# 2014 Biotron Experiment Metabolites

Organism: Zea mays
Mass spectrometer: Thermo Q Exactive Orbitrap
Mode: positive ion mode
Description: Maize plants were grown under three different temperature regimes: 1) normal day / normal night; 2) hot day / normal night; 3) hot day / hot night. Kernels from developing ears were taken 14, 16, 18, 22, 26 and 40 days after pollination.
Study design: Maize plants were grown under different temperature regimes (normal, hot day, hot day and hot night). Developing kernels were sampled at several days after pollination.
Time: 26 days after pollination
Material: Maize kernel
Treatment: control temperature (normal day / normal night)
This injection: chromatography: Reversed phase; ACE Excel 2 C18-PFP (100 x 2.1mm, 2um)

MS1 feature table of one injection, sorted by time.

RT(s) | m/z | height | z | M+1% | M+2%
40 | 182.962 | 1.3e5 | - | - | -
40 | 288.955 | 1.3e5 | - | - | -
40 | 90.105 | 1.1e5 | - | - | -
40 | 237.948 | 1.1e5 | - | - | -
40 | 157.086 | 9.8e4 | - | - | -
40 | 106.993 | 9.6e4 | - | - | -
40 | 275.098 | 8.8e4 | - | - | -
40 | 242.915 | 8.4e4 | - | - | -
40 | 81.015 | 8.3e4 | - | - | -
41 | 84.960 | 1.2e6 | - | - | -
41 | 118.943 | 1.1e6 | - | - | -
41 | 130.965 | 6.1e5 | - | - | -
41 | 70.013 | 6.0e5 | - | - | -
41 | 251.160 | 3.3e5 | - | - | -
41 | 140.962 | 2.2e5 | - | - | -
41 | 232.923 | 1.6e5 | - | - | -
41 | 217.989 | 1.2e5 | - | - | -
41 | 157.083 | 1.2e5 | - | - | -
41 | 166.987 | 2.0e5 | - | - | -
41 | 221.150 | 1.6e5 | - | - | -
41 | 139.039 | 1.1e5 | - | - | -
41 | 138.992 | 1.1e5 | - | - | -
41 | 116.071 | 6.8e5 | - | - | -
41 | 148.110 | 2.4e5 | - | - | -
41 | 115.087 | 2.0e5 | - | - | -
41 | 301.073 | 1.2e5 | - | - | -
42 | 215.088 | 7.0e5 | - | - | -
42 | 129.103 | 2.7e5 | - | - | -
42 | 84.082 | 2.0e5 | - | - | -
42 | 217.085 | 8.2e4 | - | - | -
42 | 253.044 | 3.4e5 | - | - | -
42 | 231.065 | 2.1e5 | - | - | -
42 | 220.931 | 1.4e5 | - | - | -
42 | 284.935 | 9.0e4 | - | - | -
42 | 236.905 | 1.0e6 | - | - | -
42 | 169.095 | 7.0e5 | - | - | -
42 | 304.893 | 3.0e5 | - | - | -
42 | 238.903 | 2.9e5 | - | - | -
42 | 472.816 | 2.0e5 | - | - | -
42 | 337.004 | 1.9e5 | - | - | -
42 | 388.854 | 1.8e5 | - | - | -
42 | 420.967 | 1.6e5 | - | - | -
42 | 168.922 | 1.4e5 | - | - | -
42 | 237.905 | 1.4e5 | - | - | -
42 | 282.137 | 1.3e5 | - | - | -
42 | 269.021 | 1.1e5 | - | - | -
42 | 294.867 | 1.0e5 | - | - | -
42 | 436.945 | 9.5e4 | - | - | -
42 | 186.932 | 9.2e4 | - | - | -
42 | 504.929 | 8.7e4 | - | - | -
42 | 264.845 | 8.4e4 | - | - | -
43 | 320.867 | 1.2e6 | 1 | 12 | 31
43 | 336.844 | 5.1e5 | - | - | -
43 | 374.973 | 4.8e5 | 1 | 8 | 22
43 | 252.883 | 3.8e5 | - | - | -
43 | 404.828 | 3.4e5 | - | - | -
43 | 488.791 | 2.6e5 | - | - | -
43 | 352.817 | 2.2e5 | - | - | -
43 | 171.053 | 2.1e5 | - | - | -
43 | 209.009 | 1.9e5 | - | - | -
43 | 406.826 | 1.4e5 | - | - | -
43 | 268.855 | 1.3e5 | - | - | -
43 | 490.788 | 1.2e5 | - | - | -
43 | 280.819 | 9.6e4 | - | - | -
43 | 420.805 | 1.8e5 | - | - | -
43 | 572.752 | 1.2e5 | - | - | -
43 | 338.842 | 1.2e5 | - | - | -
43 | 476.907 | 9.0e4 | - | - | -
43 | 202.910 | 8.1e4 | - | - | -
43 | 230.905 | 8.1e4 | - | - | -
43 | 526.757 | 1.5e6 | 1 | 6 | 42
43 | 306.986 | 1.0e6 | 1 | 8 | 20
43 | 390.947 | 9.6e5 | 1 | 10 | 28
43 | 426.822 | 4.5e5 | - | - | -
43 | 510.784 | 4.4e5 | - | - | -
43 | 79.991 | 3.0e5 | - | - | -
43 | 342.860 | 3.0e5 | - | - | -
43 | 474.909 | 2.6e5 | - | - | -
43 | 98.001 | 2.5e5 | - | - | -
43 | 546.727 | 2.5e5 | - | - | -
43 | 558.870 | 2.3e5 | - | - | -
43 | 462.767 | 2.1e5 | - | - | -
43 | 642.834 | 1.9e5 | - | - | -
43 | 626.859 | 1.9e5 | - | - | -
43 | 694.681 | 1.8e5 | - | - | -
43 | 504.767 | 1.4e5 | - | - | -
43 | 428.821 | 1.3e5 | - | - | -
43 | 696.680 | 1.2e5 | - | - | -
43 | 678.708 | 1.1e5 | - | - | -
43 | 560.868 | 1.1e5 | - | - | -
43 | 644.830 | 1.1e5 | - | - | -
43 | 596.743 | 9.7e4 | - | - | -
43 | 174.938 | 9.6e4 | - | - | -
43 | 778.644 | 8.8e4 | - | - | -
44 | 106.951 | 7.0e5 | - | - | -
44 | 258.899 | 6.9e5 | - | - | -
44 | 294.843 | 6.1e5 | - | - | -
44 | 610.720 | 4.2e5 | - | - | -
44 | 626.694 | 3.4e5 | - | - | -
44 | 126.921 | 3.3e5 | - | - | -
44 | 210.882 | 2.6e5 | - | - | -
44 | 594.746 | 2.0e5 | - | - | -
44 | 612.719 | 2.0e5 | - | - | -
44 | 628.691 | 1.9e5 | - | - | -
44 | 512.782 | 1.8e5 | - | - | -
44 | 710.655 | 1.3e5 | - | - | -
44 | 530.755 | 1.3e5 | - | - | -
44 | 378.805 | 9.9e4 | - | - | -
44 | 494.809 | 9.6e4 | - | - | -
44 | 278.870 | 8.8e4 | - | - | -
44 | 260.897 | 8.6e4 | - | - | -
44 | 446.793 | 8.1e4 | - | - | -
44 | 202.030 | 6.4e5 | 1 | 10 | -
44 | 84.912 | 2.1e5 | - | - | -
44 | 296.814 | 9.8e5 | - | - | -
44 | 380.775 | 5.6e5 | - | - | -
44 | 280.840 | 4.4e5 | - | - | -
44 | 364.801 | 3.5e5 | - | - | -
44 | 349.884 | 3.1e5 | - | - | -
44 | 374.904 | 2.5e5 | - | - | -
44 | 448.762 | 2.2e5 | - | - | -
44 | 382.773 | 2.0e5 | - | - | -
44 | 333.910 | 2.0e5 | - | - | -
44 | 464.737 | 2.0e5 | - | - | -
44 | 315.950 | 1.5e5 | - | - | -
44 | 127.123 | 1.2e5 | - | - | -
44 | 319.874 | 1.2e5 | - | - | -
44 | 235.913 | 1.1e5 | - | - | -
44 | 351.882 | 1.0e5 | - | - | -
44 | 396.057 | 9.7e4 | - | - | -
44 | 433.846 | 9.7e4 | - | - | -
44 | 303.900 | 8.9e4 | - | - | -
44 | 366.799 | 8.4e4 | - | - | -
44 | 264.865 | 8.2e4 | - | - | -
45 | 151.951 | 1.4e6 | - | - | -
45 | 196.878 | 1.3e6 | - | - | -
45 | 214.850 | 9.0e5 | - | - | -
45 | 231.989 | 5.3e5 | - | - | -
45 | 265.923 | 4.8e5 | - | - | -
45 | 292.934 | 3.2e5 | - | - | -
45 | 348.784 | 2.4e5 | - | - | -
45 | 135.977 | 1.9e5 | - | - | -
45 | 198.876 | 1.9e5 | - | - | -
45 | 153.950 | 1.8e5 | - | - | -
45 | 249.949 | 1.2e5 | - | - | -
45 | 216.015 | 1.1e5 | - | - | -
45 | 267.921 | 8.5e4 | - | - | -
45 | 251.031 | 7.7e5 | - | - | -
45 | 165.988 | 5.3e5 | - | - | -
45 | 112.896 | 4.1e5 | - | - | -
45 | 358.101 | 2.6e5 | - | - | -
45 | 247.913 | 2.4e5 | - | - | -
45 | 165.074 | 1.8e5 | - | - | -
45 | 235.057 | 1.7e5 | - | - | -
45 | 344.905 | 1.6e5 | - | - | -
45 | 180.904 | 1.4e5 | - | - | -
45 | 317.895 | 1.3e5 | - | - | -
45 | 114.893 | 1.3e5 | - | - | -
45 | 332.810 | 1.3e5 | - | - | -
45 | 199.085 | 1.2e5 | - | - | -
45 | 355.850 | 1.1e5 | - | - | -
45 | 160.920 | 1.1e5 | - | - | -
45 | 166.070 | 1.3e6 | - | - | -
45 | 176.894 | 1.2e6 | - | - | -
45 | 338.186 | 1.1e6 | - | - | -
45 | 336.949 | 1.1e6 | 1 | 7 | 13
45 | 310.828 | 9.7e5 | - | - | -
45 | 192.999 | 6.8e5 | - | - | -
45 | 234.181 | 4.1e5 | 1 | 12 | -
45 | 349.231 | 3.8e5 | - | - | -
45 | 197.101 | 2.5e5 | - | - | -
45 | 312.827 | 2.4e5 | - | - | -
45 | 472.882 | 2.2e5 | - | - | -
45 | 144.006 | 1.8e5 | - | - | -
45 | 179.982 | 1.7e5 | - | - | -
45 | 178.059 | 1.4e5 | - | - | -
45 | 383.845 | 1.4e5 | - | - | -
45 | 142.948 | 1.3e5 | - | - | -
45 | 231.939 | 1.1e5 | - | - | -
45 | 190.002 | 1.1e5 | - | - | -
45 | 328.932 | 1.1e5 | - | - | -
45 | 367.871 | 1.0e5 | - | - | -
45 | 196.048 | 1.0e5 | - | - | -
46 | 209.957 | 1.5e6 | 1 | 4 | 14
46 | 320.146 | 1.2e6 | - | - | -
46 | 161.129 | 8.9e5 | - | - | -
46 | 294.855 | 6.1e5 | - | - | -
46 | 292.198 | 4.9e5 | 1 | 13 | -
46 | 243.027 | 4.7e5 | - | - | -
46 | 345.889 | 4.6e5 | - | - | -
46 | 224.076 | 4.2e5 | - | - | -
46 | 110.072 | 3.9e5 | - | - | -
46 | 329.915 | 3.9e5 | - | - | -
46 | 320.975 | 3.6e5 | - | - | -
46 | 366.079 | 3.2e5 | - | - | -
46 | 142.027 | 3.0e5 | - | - | -
46 | 381.080 | 2.9e5 | - | - | -
46 | 128.032 | 2.9e5 | - | - | -
46 | 225.016 | 2.6e5 | - | - | -
46 | 434.927 | 2.5e5 | - | - | -
46 | 278.064 | 2.5e5 | - | - | -
46 | 272.873 | 2.1e5 | - | - | -
46 | 311.051 | 2.0e5 | - | - | -
46 | 446.762 | 1.8e5 | - | - | -
46 | 207.006 | 1.8e5 | - | - | -
46 | 430.788 | 1.6e5 | - | - | -
46 | 262.033 | 1.5e5 | - | - | -
46 | 456.908 | 1.5e5 | - | - | -
46 | 306.950 | 1.4e5 | - | - | -
46 | 120.967 | 1.3e5 | - | - | -
46 | 418.953 | 1.3e5 | - | - | -
46 | 408.806 | 1.2e5 | - | - | -
46 | 256.899 | 1.2e5 | - | - | -
46 | 240.108 | 1.2e5 | - | - | -
46 | 200.947 | 1.1e5 | - | - | -
46 | 172.952 | 1.1e5 | - | - | -
46 | 333.058 | 1.1e5 | - | - | -
46 | 202.980 | 1.0e5 | - | - | -
46 | 278.881 | 1.0e5 | - | - | -
46 | 349.008 | 9.6e4 | - | - | -
46 | 163.071 | 9.6e4 | - | - | -
46 | 336.069 | 9.4e4 | - | - | -
46 | 481.822 | 8.9e4 | - | - | -
46 | 290.976 | 8.6e4 | - | - | -
46 | 156.027 | 1.5e6 | 1 | 5 | -
46 | 176.117 | 1.3e6 | 1 | 6 | -
46 | 193.983 | 7.3e5 | - | - | -
46 | 283.019 | 7.1e5 | - | - | -
46 | 394.074 | 7.0e5 | - | - | -
46 | 87.056 | 5.5e5 | - | - | -
46 | 165.967 | 4.4e5 | - | - | -
46 | 150.076 | 4.3e5 | - | - | -
46 | 103.059 | 3.0e5 | - | - | -
46 | 393.091 | 2.8e5 | - | - | -
46 | 210.977 | 2.7e5 | - | - | -
46 | 158.093 | 1.8e5 | - | - | -
46 | 268.983 | 1.8e5 | - | - | -
46 | 389.025 | 1.7e5 | - | - | -
46 | 248.933 | 1.7e5 | - | - | -
46 | 157.074 | 1.5e5 | - | - | -
46 | 70.065 | 1.4e5 | - | - | -
46 | 306.059 | 1.2e5 | - | - | -
46 | 237.108 | 1.1e5 | - | - | -
46 | 329.003 | 9.9e4 | - | - | -
46 | 178.009 | 9.7e4 | - | - | -
46 | 195.968 | 9.4e4 | - | - | -
46 | 306.939 | 9.2e4 | - | - | -
46 | 293.027 | 9.1e4 | - | - | -
46 | 191.139 | 9.0e4 | - | - | -
46 | 84.045 | 8.0e5 | - | - | -
46 | 74.024 | 7.6e5 | - | - | -
46 | 110.028 | 6.6e5 | - | - | -
46 | 135.042 | 2.1e5 | - | - | -
46 | 149.993 | 1.7e5 | - | - | -
46 | 216.063 | 1.6e5 | - | - | -
46 | 404.140 | 8.2e4 | - | - | -
47 | 262.912 | 1.1e5 | - | - | -
47 | 393.981 | 9.1e4 | - | - | -
47 | 128.071 | 6.8e5 | - | - | -
47 | 320.965 | 6.5e5 | - | - | -
47 | 407.106 | 4.6e5 | - | - | -
47 | 304.991 | 4.6e5 | - | - | -
47 | 72.045 | 2.4e5 | - | - | -
47 | 174.887 | 1.9e5 | - | - | -
47 | 378.008 | 1.5e5 | - | - | -
47 | 219.134 | 1.5e5 | - | - | -
47 | 193.998 | 1.3e5 | - | - | -
47 | 380.095 | 1.2e5 | - | - | -
47 | 440.924 | 1.0e5 | - | - | -
47 | 141.066 | 1.0e5 | - | - | -
47 | 251.061 | 8.8e4 | - | - | -
47 | 309.058 | 1.1e6 | - | - | -
47 | 359.085 | 8.0e5 | 1 | 20 | -
47 | 74.025 | 6.5e5 | - | - | -
47 | 350.084 | 5.5e5 | - | - | -
47 | 128.011 | 2.9e5 | - | - | -
47 | 288.129 | 2.8e5 | - | - | -
47 | 112.037 | 2.1e5 | - | - | -
47 | 103.087 | 2.1e5 | - | - | -
47 | 142.048 | 1.9e5 | - | - | -
47 | 342.948 | 1.8e5 | - | - | -
47 | 158.022 | 1.7e5 | - | - | -
47 | 266.106 | 1.7e5 | - | - | -
47 | 231.028 | 1.4e5 | - | - | -
47 | 293.146 | 8.7e5 | 1 | 13 | -
47 | 151.048 | 7.3e5 | - | - | -
47 | 168.006 | 6.8e5 | - | - | -
47 | 152.032 | 6.1e5 | - | - | -
47 | 281.063 | 5.0e5 | - | - | -
47 | 186.030 | 4.6e5 | - | - | -
47 | 131.047 | 3.9e5 | - | - | -
47 | 358.185 | 3.9e5 | - | - | -
47 | 191.040 | 3.3e5 | - | - | -
47 | 315.128 | 3.2e5 | - | - | -
47 | 293.084 | 3.1e5 | - | - | -
47 | 279.047 | 3.0e5 | - | - | -
47 | 224.027 | 2.9e5 | - | - | -
47 | 251.053 | 2.8e5 | - | - | -
47 | 343.111 | 2.7e5 | - | - | -
47 | 258.118 | 2.7e5 | - | - | -
47 | 341.001 | 2.0e5 | - | - | -
47 | 265.089 | 2.0e5 | - | - | -
47 | 296.116 | 1.7e5 | - | - | -
47 | 331.101 | 1.6e5 | - | - | -
47 | 351.126 | 1.4e5 | - | - | -
47 | 208.048 | 1.4e5 | - | - | -
47 | 429.088 | 1.2e5 | - | - | -
47 | 331.092 | 9.9e4 | - | - | -
48 | 74.061 | 1.4e6 | - | - | -
48 | 316.124 | 7.9e5 | - | - | -
48 | 206.056 | 6.1e5 | - | - | -
48 | 367.103 | 2.7e5 | - | - | -
48 | 465.080 | 2.7e5 | - | - | -
48 | 351.138 | 2.1e5 | - | - | -
48 | 429.070 | 1.6e5 | - | - | -
48 | 121.063 | 1.4e5 | - | - | -
48 | 495.018 | 1.2e5 | - | - | -
48 | 305.134 | 1.2e5 | - | - | -
48 | 270.118 | 1.5e6 | 1 | 10 | -
48 | 111.045 | 1.2e6 | 1 | 10 | -
48 | 188.067 | 6.6e5 | - | - | -
48 | 293.099 | 4.1e5 | - | - | -
48 | 267.039 | 3.2e5 | - | - | -
48 | 224.956 | 2.8e5 | - | - | -
48 | 387.147 | 2.5e5 | - | - | -
48 | 243.108 | 2.4e5 | - | - | -
48 | 210.046 | 2.2e5 | - | - | -
48 | 302.145 | 2.1e5 | - | - | -
48 | 194.071 | 1.8e5 | - | - | -
48 | 208.014 | 1.7e5 | - | - | -
48 | 501.090 | 1.7e5 | - | - | -
48 | 251.160 | 1.5e5 | - | - | -
48 | 235.021 | 1.3e5 | - | - | -
48 | 213.097 | 1.3e5 | - | - | -
48 | 449.118 | 1.3e5 | - | - | -
48 | 124.039 | 1.2e5 | - | - | -
48 | 253.092 | 1.1e5 | - | - | -
48 | 201.016 | 1.1e5 | - | - | -
48 | 326.127 | 7.1e5 | 1 | 16 | -
48 | 202.060 | 6.1e5 | 2 | 20 | -
48 | 228.145 | 3.9e5 | - | - | -
48 | 249.037 | 1.8e5 | - | - | -
48 | 140.069 | 1.6e5 | - | - | -
48 | 285.014 | 1.5e5 | - | - | -
48 | 193.063 | 1.4e5 | - | - | -
48 | 75.032 | 1.4e5 | - | - | -
48 | 247.058 | 1.3e5 | - | - | -
48 | 235.079 | 1.3e5 | - | - | -
48 | 315.095 | 1.1e5 | - | - | -
49 | 170.058 | 4.9e5 | - | - | -
49 | 292.092 | 3.3e5 | - | - | -
49 | 132.066 | 2.2e5 | - | - | -
49 | 259.069 | 2.2e5 | - | - | -
49 | 337.171 | 1.9e5 | - | - | -
49 | 249.046 | 1.7e5 | - | - | -
49 | 411.107 | 1.6e5 | - | - | -
49 | 466.064 | 1.5e5 | - | - | -
49 | 104.035 | 1.5e5 | - | - | -
49 | 447.103 | 1.3e5 | - | - | -
49 | 332.077 | 1.2e5 | - | - | -
49 | 158.081 | 1.1e5 | - | - | -
49 | 277.139 | 1.0e6 | - | - | -
49 | 408.090 | 8.7e5 | 1 | 27 | -
49 | 249.064 | 6.3e5 | - | - | -
49 | 291.084 | 4.5e5 | - | - | -
49 | 223.972 | 3.7e5 | - | - | -
49 | 207.999 | 3.7e5 | - | - | -
49 | 146.053 | 3.5e5 | - | - | -
49 | 83.050 | 2.7e5 | - | - | -
49 | 290.076 | 2.3e5 | - | - | -
49 | 130.081 | 1.7e5 | - | - | -
49 | 123.066 | 1.6e5 | - | - | -
49 | 132.057 | 1.2e5 | - | - | -
49 | 192.024 | 1.2e5 | - | - | -
49 | 208.982 | 1.0e5 | - | - | -
49 | 243.119 | 9.8e4 | - | - | -
49 | 149.057 | 1.4e6 | - | - | -
49 | 122.028 | 1.1e6 | - | - | -
49 | 221.113 | 1.0e6 | 1 | 11 | -
49 | 131.034 | 6.9e5 | - | - | -
49 | 252.108 | 6.4e5 | - | - | -
49 | 368.086 | 3.2e5 | - | - | -
49 | 105.055 | 2.7e5 | - | - | -
49 | 209.038 | 1.6e5 | - | - | -
49 | 384.059 | 1.4e5 | - | - | -
49 | 333.060 | 1.4e5 | - | - | -
49 | 199.044 | 1.3e5 | - | - | -
49 | 201.124 | 1.3e5 | - | - | -
49 | 234.097 | 1.1e5 | - | - | -
49 | 74.097 | 1.1e5 | - | - | -
49 | 472.032 | 1.0e5 | - | - | -
49 | 394.110 | 9.5e4 | - | - | -
50 | 280.092 | 1.1e6 | - | - | -
50 | 115.039 | 4.2e5 | - | - | -
50 | 459.183 | 3.0e5 | - | - | -
50 | 226.128 | 2.3e5 | - | - | -
50 | 481.165 | 2.2e5 | - | - | -
50 | 215.018 | 1.9e5 | - | - | -
50 | 153.076 | 1.7e5 | - | - | -
50 | 111.092 | 1.6e5 | - | - | -
